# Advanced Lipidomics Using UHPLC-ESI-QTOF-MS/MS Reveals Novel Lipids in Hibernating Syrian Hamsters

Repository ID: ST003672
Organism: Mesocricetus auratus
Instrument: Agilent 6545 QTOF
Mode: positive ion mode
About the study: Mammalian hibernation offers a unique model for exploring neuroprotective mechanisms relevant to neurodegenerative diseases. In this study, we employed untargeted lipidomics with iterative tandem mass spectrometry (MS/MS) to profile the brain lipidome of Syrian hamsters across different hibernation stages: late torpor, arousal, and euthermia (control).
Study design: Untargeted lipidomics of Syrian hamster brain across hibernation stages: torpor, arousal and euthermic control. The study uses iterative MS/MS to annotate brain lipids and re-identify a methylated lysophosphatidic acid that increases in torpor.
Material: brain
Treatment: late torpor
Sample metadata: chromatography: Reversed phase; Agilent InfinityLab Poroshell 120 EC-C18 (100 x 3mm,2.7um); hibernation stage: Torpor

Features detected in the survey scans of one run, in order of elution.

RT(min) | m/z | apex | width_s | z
8.92 | 623.526 | 5.7e2 | 16 | -
8.92 | 185.013 | 5.1e2 | 8 | -
8.92 | 381.339 | 5.0e2 | 7 | -
8.92 | 629.502 | 5.0e2 | 44 | -
8.93 | 603.510 | 6.2e2 | 19 | -
8.93 | 252.159 | 4.9e2 | 18 | -
8.95 | 563.467 | 1.1e3 | 17 | 1
8.95 | 850.494 | 1.1e3 | 9 | 1
8.97 | 576.475 | 2.6e3 | 11 | 1
8.97 | 1098.013 | 7.9e2 | 10 | 1
8.97 | 166.086 | 7.2e2 | 32 | -
8.97 | 298.346 | 6.5e2 | 32 | -
8.97 | 226.988 | 6.0e2 | 26 | -
8.98 | 768.491 | 3.8e3 | 9 | 1
8.98 | 1072.306 | 3.2e3 | 9 | 1
8.98 | 703.538 | 5.9e2 | 19 | -
8.98 | 103.956 | 5.6e2 | 6 | -
9.00 | 792.591 | 1.4e3 | 11 | 1
9.00 | 642.504 | 9.6e2 | 10 | -
9.00 | 956.437 | 8.5e2 | 9 | 1
9.00 | 228.984 | 5.5e2 | 8 | -
9.00 | 790.585 | 5.1e2 | 8 | -
9.02 | 700.528 | 3.0e3 | 13 | 1
9.02 | 979.311 | 1.9e3 | 9 | 1
9.02 | 585.446 | 1.0e3 | 27 | -
9.02 | 160.973 | 5.3e2 | 5 | -
9.02 | 477.310 | 5.2e2 | 45 | -
9.02 | 149.100 | 5.0e2 | 75 | -
9.02 | 300.289 | 4.6e2 | 12 | -
9.03 | 754.538 | 3.4e3 | 10 | 1
9.03 | 938.285 | 1.6e3 | 9 | 1
9.03 | 605.549 | 1.1e3 | 12 | 1
9.03 | 730.537 | 8.4e2 | 14 | -
9.03 | 273.185 | 6.1e2 | 6 | -
9.03 | 154.141 | 5.7e2 | 17 | -
9.03 | 489.394 | 4.9e2 | 20 | -
9.03 | 521.337 | 4.8e2 | 7 | -
9.05 | 810.700 | 9.4e2 | 24 | -
9.05 | 251.185 | 7.0e2 | 67 | -
9.05 | 586.457 | 5.8e2 | 5 | -
9.05 | 334.223 | 5.5e2 | 71 | -
9.07 | 782.579 | 2.6e3 | 8 | 1
9.07 | 941.536 | 1.7e3 | 10 | 1
9.07 | 811.546 | 1.4e3 | 10 | -
9.07 | 917.593 | 1.2e3 | 10 | 1
9.07 | 899.546 | 7.3e2 | 7 | -
9.07 | 400.345 | 6.2e2 | 50 | -
9.07 | 858.570 | 6.1e2 | 9 | -
9.07 | 873.546 | 6.0e2 | 9 | 1
9.08 | 861.585 | 2.6e3 | 9 | 1
9.08 | 795.576 | 2.5e3 | 9 | -
9.08 | 775.568 | 2.3e3 | 9 | -
9.08 | 847.562 | 9.2e2 | 7 | 2
9.08 | 1049.532 | 5.9e2 | 6 | -
9.08 | 774.588 | 5.4e2 | 9 | -
9.08 | 943.586 | 5.3e2 | 7 | -
9.08 | 457.410 | 5.0e2 | 8 | -
9.08 | 479.405 | 5.0e2 | 101 | -
9.08 | 186.994 | 4.9e2 | 69 | -
9.08 | 559.428 | 4.8e2 | 10 | -
9.10 | 776.562 | 3.1e3 | 12 | -
9.10 | 933.588 | 1.0e3 | 11 | 1
9.10 | 741.597 | 9.7e2 | 25 | -
9.10 | 860.586 | 7.5e2 | 9 | -
9.10 | 889.562 | 5.5e2 | 5 | -
9.12 | 842.638 | 1.8e3 | 10 | 1
9.12 | 639.614 | 1.6e3 | 25 | 1
9.12 | 1462.203 | 8.7e2 | 6 | 1
9.12 | 132.139 | 6.6e2 | 65 | -
9.12 | 1484.183 | 6.1e2 | 4 | 1
9.12 | 890.045 | 5.4e2 | 4 | -
9.12 | 903.042 | 4.6e2 | 5 | -
9.13 | 997.874 | 8.2e2 | 15 | 1
9.13 | 776.064 | 7.4e2 | 5 | -
9.13 | 806.566 | 5.8e2 | 16 | -
9.13 | 1121.851 | 5.6e2 | 6 | 2
9.13 | 984.520 | 5.3e2 | 8 | -
9.13 | 126.089 | 4.6e2 | 6 | -
9.15 | 1487.147 | 2.2e3 | 7 | 1
9.15 | 851.647 | 1.6e3 | 9 | 1
9.15 | 849.046 | 1.3e3 | 9 | 2
9.15 | 184.073 | 8.6e2 | 30 | -
9.15 | 964.506 | 5.9e2 | 4 | -
9.15 | 943.525 | 5.5e2 | 8 | -
9.15 | 581.561 | 5.0e2 | 23 | -
9.17 | 600.324 | 2.6e3 | 11 | 1
9.17 | 777.555 | 1.9e3 | 15 | 1
9.17 | 920.558 | 1.6e3 | 15 | 1
9.17 | 808.652 | 1.4e3 | 9 | 1
9.17 | 854.534 | 9.8e2 | 14 | 1
9.17 | 890.549 | 6.3e2 | 7 | -
9.17 | 1002.555 | 6.0e2 | 27 | -
9.17 | 742.601 | 6.0e2 | 18 | -
9.17 | 965.495 | 5.0e2 | 9 | -
9.18 | 850.528 | 2.2e3 | 9 | 2
9.18 | 876.509 | 1.6e3 | 14 | -
9.18 | 880.526 | 8.5e2 | 13 | -
9.18 | 778.047 | 8.0e2 | 8 | 2
9.18 | 1123.338 | 7.8e2 | 7 | 2
9.18 | 878.538 | 7.5e2 | 14 | -
